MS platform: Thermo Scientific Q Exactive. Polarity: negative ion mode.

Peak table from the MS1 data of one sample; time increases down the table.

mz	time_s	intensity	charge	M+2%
116.929	694	3.2e5	-	-
242.174	694	1.2e5	-	-
95.014	694	3.7e5	-	-
86.025	694	2.0e5	-	-
286.060	694	3.1e5	-	-
175.047	694	1.5e5	-	-
96.970	695	3.9e5	-	-
263.009	695	5.2e5	1	-
171.027	695	1.2e5	-	-
153.017	695	3.7e5	-	-
196.054	696	3.6e5	-	-
125.024	697	3.1e5	-	-
89.052	697	1.2e5	-	-
302.045	697	5.4e5	-	-
92.975	697	3.5e5	-	-
243.048	697	1.4e5	-	-
375.114	697	1.0e5	-	-
72.993	697	5.1e5	-	-
72.017	697	2.1e5	-	-
245.027	698	1.9e5	-	-
179.134	698	5.1e5	-	-
95.014	699	5.1e5	-	-
201.038	699	4.7e5	-	-
87.045	699	6.3e5	-	-
97.029	699	1.3e5	-	-
125.024	699	3.3e5	-	-
72.009	699	2.9e5	-	-
261.059	700	5.7e5	-	-
239.199	700	1.5e5	-	-
90.028	700	4.5e5	-	-
83.014	700	1.7e5	-	-
321.080	700	7.8e5	-	-
366.109	700	3.0e5	-	-
239.197	700	2.9e5	-	-
547.168	700	1.8e5	-	-
244.055	700	3.8e5	-	-
153.017	701	4.5e5	-	-
218.033	701	3.5e5	-	-
119.076	701	1.2e5	-	-
395.096	701	1.1e5	-	-
241.081	701	7.1e5	-	-
129.056	701	3.0e5	-	-
107.036	701	1.3e5	-	-
222.062	702	1.1e5	-	-
85.029	702	8.9e5	-	-
95.014	702	4.8e5	-	-
125.024	702	3.4e5	-	-
83.014	702	1.7e5	-	-
145.050	702	2.3e5	-	-
441.122	702	2.1e5	1	-
135.051	702	2.0e5	-	-
321.068	702	1.4e5	-	-
242.172	702	1.2e5	-	-
112.017	702	1.1e5	-	-
419.140	703	4.7e5	-	-
223.046	703	1.8e5	-	-
103.004	704	2.4e5	-	-
83.014	704	1.7e5	-	-
178.980	704	5.0e5	1	-
95.014	704	4.8e5	-	-
114.028	704	4.5e5	-	-
88.998	704	1.4e5	-	-
116.973	704	1.8e5	-	-
181.060	705	8.5e5	-	-
226.057	705	1.5e5	-	-
86.025	705	2.3e5	-	-
225.061	705	4.8e5	-	-
381.101	705	4.4e5	-	-
144.038	705	2.7e5	-	-
324.050	705	1.4e5	-	-
263.038	705	1.3e5	-	-
121.031	706	1.7e5	-	-
95.014	706	4.5e5	-	-
239.199	706	1.4e5	-	-
191.020	707	1.7e5	-	-
177.040	707	2.5e5	-	-
88.997	707	1.2e5	-	-
241.932	708	1.2e5	-	-
95.014	708	4.2e5	-	-
223.020	708	1.4e5	-	-
167.997	709	4.6e5	1	-
238.957	709	2.7e5	1	-
335.067	709	1.8e5	-	-
148.044	709	1.3e5	-	-
83.014	709	1.5e5	-	-
94.965	709	2.8e5	-	-
368.108	709	1.8e5	-	-
237.061	709	1.7e5	1	-
202.072	709	1.7e5	-	-
118.993	709	1.1e5	-	-
83.014	711	1.4e5	-	-
207.051	711	1.7e5	-	-
178.977	713	2.1e5	-	-
273.052	713	1.6e5	-	-
238.955	713	1.1e5	-	-
114.056	713	3.5e5	-	-
431.134	713	2.1e5	1	-
99.009	714	3.0e5	-	-
129.092	715	3.1e5	1	-
179.131	715	2.0e5	-	-
